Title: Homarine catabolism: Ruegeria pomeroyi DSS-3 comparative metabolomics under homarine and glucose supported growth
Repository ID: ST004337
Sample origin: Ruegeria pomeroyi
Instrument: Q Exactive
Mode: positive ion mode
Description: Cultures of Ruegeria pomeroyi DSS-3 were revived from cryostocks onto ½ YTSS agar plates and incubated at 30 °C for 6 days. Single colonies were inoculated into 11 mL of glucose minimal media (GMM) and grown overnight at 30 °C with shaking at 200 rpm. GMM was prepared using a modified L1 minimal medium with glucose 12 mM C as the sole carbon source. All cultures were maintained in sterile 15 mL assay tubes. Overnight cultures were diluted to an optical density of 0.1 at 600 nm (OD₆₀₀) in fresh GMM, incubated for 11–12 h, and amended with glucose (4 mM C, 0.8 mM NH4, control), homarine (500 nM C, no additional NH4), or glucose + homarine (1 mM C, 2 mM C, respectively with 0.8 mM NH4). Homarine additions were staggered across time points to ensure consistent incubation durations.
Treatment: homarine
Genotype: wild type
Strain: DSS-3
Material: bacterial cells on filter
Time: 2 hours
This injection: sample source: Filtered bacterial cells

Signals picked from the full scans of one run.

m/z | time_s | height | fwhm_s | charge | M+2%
299.9429 | 807 | 6.3e4 | 65 | - | -
259.9506 | 807 | 2.8e4 | 76 | - | -
226.9366 | 807 | 2.7e4 | 65 | - | -
182.0319 | 807 | 2.3e4 | 70 | - | -
245.0956 | 807 | 1.7e4 | 82 | - | -
223.0210 | 807 | 1.6e4 | 19 | - | -
197.0086 | 808 | 1.1e5 | 72 | - | -
219.9894 | 808 | 3.0e4 | 55 | - | -
225.0208 | 808 | 2.0e4 | 70 | - | -
141.0005 | 809 | 5.4e4 | 17 | - | -
162.9292 | 809 | 5.3e4 | 72 | - | -
136.9464 | 810 | 1.9e4 | 62 | - | -
165.0636 | 810 | 1.8e4 | 17 | - | -
203.9559 | 811 | 6.3e4 | 70 | - | -
163.0330 | 812 | 9.1e4 | 77 | 1 | -
138.0914 | 812 | 6.8e4 | 16 | - | -
221.0234 | 812 | 3.4e4 | 55 | - | -
142.0533 | 812 | 3.1e4 | 4 | - | -
183.0286 | 813 | 3.0e4 | 71 | - | -
313.0004 | 813 | 2.8e4 | 64 | - | -
141.0005 | 814 | 5.6e4 | 16 | - | -
157.0420 | 814 | 2.6e4 | 20 | - | -
391.0325 | 815 | 7.9e4 | 16 | - | -
368.0535 | 815 | 2.7e4 | 15 | - | -
155.9820 | 815 | 2.6e4 | 72 | - | -
447.0280 | 815 | 1.8e4 | 9 | - | -
237.9875 | 815 | 1.7e4 | 62 | - | -
432.0464 | 816 | 2.1e4 | 14 | - | -
431.0125 | 816 | 1.7e4 | 11 | - | -
94.0456 | 817 | 1.7e5 | 60 | - | -
261.9465 | 817 | 2.9e4 | 71 | - | -
413.0144 | 817 | 2.5e4 | 13 | - | -
469.0099 | 817 | 2.0e4 | 14 | - | -
168.1231 | 818 | 1.6e4 | 7 | - | -
212.9861 | 819 | 1.7e4 | 73 | - | -
360.9963 | 819 | 1.6e4 | 16 | - | -
60.0582 | 820 | 1.8e5 | 4 | - | -
127.0392 | 821 | 4.3e4 | 11 | - | -
243.0266 | 821 | 2.4e4 | 15 | - | -
269.0107 | 821 | 1.7e4 | 57 | - | -
283.0190 | 822 | 6.2e4 | 16 | - | -
278.0637 | 822 | 4.3e4 | 14 | - | -
225.0157 | 822 | 4.0e4 | 11 | - | -
98.9847 | 822 | 3.4e4 | 17 | - | -
278.0284 | 822 | 1.8e4 | 8 | - | -
217.9699 | 823 | 2.8e4 | 9 | - | -
277.1035 | 823 | 2.3e4 | 8 | - | -
261.0372 | 825 | 2.8e4 | 14 | - | -
305.0010 | 825 | 1.8e4 | 13 | - | -
140.0108 | 825 | 1.6e4 | 15 | - | -
167.0129 | 825 | 2.8e4 | 89 | - | -
122.0066 | 826 | 1.8e5 | 14 | - | -
167.0679 | 827 | 2.5e4 | 104 | - | -
199.0061 | 827 | 1.8e4 | 63 | - | -
72.0451 | 828 | 1.6e4 | 34 | - | -
105.0428 | 829 | 8.7e4 | 64 | - | -
203.0068 | 831 | 1.7e4 | 16 | - | -
157.0286 | 832 | 4.7e4 | 127 | - | -
217.0071 | 832 | 2.1e4 | 10 | - | -
106.0528 | 832 | 1.7e4 | 11 | - | -
165.0637 | 833 | 1.9e4 | 34 | - | -
180.8946 | 835 | 3.3e4 | 10 | - | -
246.1813 | 835 | 2.4e4 | 10 | - | -
164.9206 | 836 | 1.2e5 | 10 | - | -
340.0812 | 836 | 4.4e4 | 12 | - | -
239.9230 | 836 | 3.0e4 | 9 | - | -
379.8991 | 836 | 2.1e4 | 8 | - | -
299.9813 | 836 | 1.7e4 | 10 | - | -
224.9792 | 837 | 1.4e5 | 10 | 1 | -
223.9451 | 837 | 7.9e4 | 10 | - | -
240.9571 | 837 | 4.0e4 | 10 | - | -
222.9111 | 837 | 2.9e4 | 10 | - | -
282.9697 | 837 | 2.8e4 | 13 | - | -
242.9898 | 837 | 1.9e4 | 11 | - | -
183.9653 | 838 | 7.7e4 | 11 | - | -
266.0058 | 838 | 3.1e4 | 9 | - | -
298.9471 | 838 | 2.2e4 | 11 | - | -
325.8838 | 838 | 2.0e4 | 5 | - | -
281.9833 | 838 | 2.0e4 | 10 | - | -
151.1312 | 838 | 1.7e4 | 43 | - | -
284.0037 | 838 | 1.6e4 | 10 | - | -
119.0837 | 838 | 1.6e4 | 80 | - | -
262.8880 | 839 | 1.1e5 | 8 | - | -
220.9158 | 839 | 3.0e4 | 9 | - | -
303.9020 | 839 | 2.2e4 | 10 | - | -
423.8508 | 839 | 1.8e4 | 7 | - | -
322.9466 | 840 | 7.4e4 | 9 | 1 | 27
190.0500 | 840 | 5.0e4 | 656 | - | -
401.8694 | 840 | 3.8e4 | 7 | - | -
338.9241 | 840 | 3.8e4 | 8 | - | -
270.1484 | 840 | 3.4e4 | 6 | - | -
158.9126 | 840 | 3.4e4 | 10 | - | -
278.8620 | 840 | 3.3e4 | 9 | - | -
226.9765 | 840 | 2.5e4 | 11 | - | -
382.8374 | 840 | 2.0e4 | 9 | - | -
281.9201 | 840 | 2.0e4 | 8 | - | -
344.9285 | 840 | 1.7e4 | 9 | - | -
257.9325 | 841 | 5.6e4 | 9 | - | -
141.0004 | 841 | 4.9e4 | 5 | - | -
398.9107 | 841 | 2.6e4 | 7 | - | -
183.0782 | 841 | 2.2e4 | 19 | - | -
417.8452 | 841 | 1.9e4 | 7 | - | -
396.9141 | 842 | 6.3e4 | 8 | - | -
412.8909 | 842 | 2.7e4 | 8 | - | -
215.0811 | 843 | 1.5e5 | 8 | - | -
75.0560 | 843 | 1.1e5 | 73 | - | -
470.8815 | 843 | 6.4e4 | 9 | - | -
475.8369 | 843 | 3.1e4 | 7 | - | -
585.8757 | 843 | 2.9e4 | 9 | - | -
486.8581 | 843 | 2.1e4 | 8 | - | -
143.0397 | 843 | 1.7e4 | 69 | - | -
240.9059 | 843 | 1.7e4 | 7 | - | -
191.1027 | 844 | 4.1e4 | 12 | - | -
372.9264 | 844 | 2.5e4 | 8 | - | -
472.8783 | 844 | 2.3e4 | 7 | - | -
487.9201 | 844 | 2.1e4 | 8 | - | -
164.1263 | 844 | 1.7e4 | 24 | - | -
602.9138 | 844 | 1.6e4 | 8 | - | -
590.8303 | 844 | 1.6e4 | 5 | - | -
716.8440 | 844 | 1.6e4 | 6 | - | -
250.9879 | 845 | 4.9e4 | 49 | - | -
700.8681 | 845 | 2.6e4 | 8 | - | -
615.1578 | 845 | 2.5e4 | 11 | - | -
676.0715 | 845 | 2.1e4 | 17 | - | -
207.0728 | 845 | 1.8e4 | 9 | - | -
256.2273 | 845 | 1.7e4 | 14 | - | -
601.8519 | 845 | 1.6e4 | 7 | - | -
277.1032 | 845 | 7.5e4 | 9 | - | -
669.0793 | 845 | 6.0e4 | 11 | 1 | 61
93.0453 | 845 | 2.5e4 | 107 | - | -
97.0845 | 845 | 2.2e4 | 56 | - | -
815.8609 | 845 | 1.9e4 | 7 | - | -
674.0733 | 846 | 3.5e4 | 13 | - | -
259.0925 | 846 | 1.7e4 | 7 | - | -
614.1623 | 847 | 5.2e4 | 13 | - | -
772.0402 | 848 | 1.9e4 | 7 | - | -
711.1271 | 849 | 7.4e4 | 13 | 1 | -
307.0834 | 849 | 2.8e4 | 12 | - | -
151.0967 | 849 | 2.2e4 | 17 | - | -
106.0530 | 849 | 2.1e4 | 75 | - | -
160.0186 | 849 | 1.8e4 | 7 | - | -
123.1000 | 850 | 1.1e5 | 288 | - | -
245.0249 | 850 | 9.6e4 | 21 | - | -
177.0451 | 850 | 3.4e4 | 7 | - | -
279.1592 | 850 | 3.2e4 | 68 | - | -
293.9911 | 850 | 1.8e4 | 13 | - | -
278.9615 | 851 | 5.2e4 | 15 | - | -
122.5474 | 851 | 5.2e4 | 9 | - | -
277.9656 | 851 | 3.9e4 | 7 | - | -
84.0580 | 851 | 3.4e4 | 23 | - | -
128.1072 | 851 | 2.3e4 | 11 | - | -
352.9288 | 851 | 1.8e4 | 13 | - | -
767.0468 | 851 | 1.7e4 | 14 | - | -
232.9911 | 852 | 1.4e5 | 9 | - | -
249.0203 | 852 | 1.4e5 | 8 | - | -
292.9420 | 852 | 1.3e5 | 14 | - | -
95.0245 | 852 | 1.0e5 | 246 | - | -
481.9038 | 852 | 9.0e4 | 11 | - | -
134.0249 | 852 | 8.8e4 | 11 | - | -
712.9533 | 852 | 6.3e4 | 9 | - | -
650.5007 | 852 | 4.9e4 | 13 | - | -
101.1078 | 852 | 2.5e4 | 74 | - | -
483.8997 | 852 | 2.1e4 | 11 | - | -
268.9510 | 852 | 1.9e4 | 17 | - | -
228.2324 | 852 | 1.9e4 | 141 | - | -
148.1113 | 852 | 1.7e4 | 7 | - | -
460.9827 | 853 | 1.9e5 | 8 | - | -
333.9687 | 853 | 1.4e5 | 14 | - | -
580.9197 | 853 | 1.3e5 | 10 | 1 | 44
695.9140 | 853 | 1.1e5 | 11 | 1 | 49
367.9710 | 853 | 1.0e5 | 12 | - | -
179.0097 | 853 | 9.8e4 | 13 | - | -
345.9890 | 853 | 9.6e4 | 7 | - | -
366.9095 | 853 | 8.5e4 | 14 | - | -
364.0133 | 853 | 7.5e4 | 8 | - | -
880.4889 | 853 | 7.1e4 | 12 | 1 | -
810.9079 | 853 | 6.3e4 | 7 | - | -
462.9790 | 853 | 4.6e4 | 6 | - | -
153.9571 | 853 | 4.6e4 | 13 | - | -
711.8915 | 853 | 4.4e4 | 11 | - | -
711.9914 | 853 | 4.0e4 | 8 | - | -
482.0024 | 853 | 2.9e4 | 6 | - | -
826.9846 | 853 | 2.9e4 | 7 | - | -
826.8859 | 853 | 2.9e4 | 6 | - | -
232.9988 | 853 | 2.7e4 | 10 | - | -
812.9041 | 853 | 2.6e4 | 9 | - | -
367.9589 | 853 | 2.5e4 | 10 | - | -
254.9730 | 853 | 2.1e4 | 16 | - | -
226.7783 | 853 | 2.1e4 | 17 | - | -
535.5070 | 853 | 2.0e4 | 13 | - | -
325.9992 | 853 | 1.9e4 | 10 | - | -
714.9498 | 853 | 1.7e4 | 19 | - | -
440.9927 | 853 | 1.6e4 | 11 | - | -
246.0212 | 854 | 1.2e5 | 21 | - | -
482.9653 | 854 | 1.1e5 | 9 | - | -
262.0343 | 854 | 1.1e5 | 17 | - | -
597.9592 | 854 | 9.9e4 | 10 | - | -
116.0015 | 854 | 8.1e4 | 11 | - | -
407.9360 | 854 | 7.8e4 | 11 | - | -
138.0914 | 854 | 7.0e4 | 105 | - | -
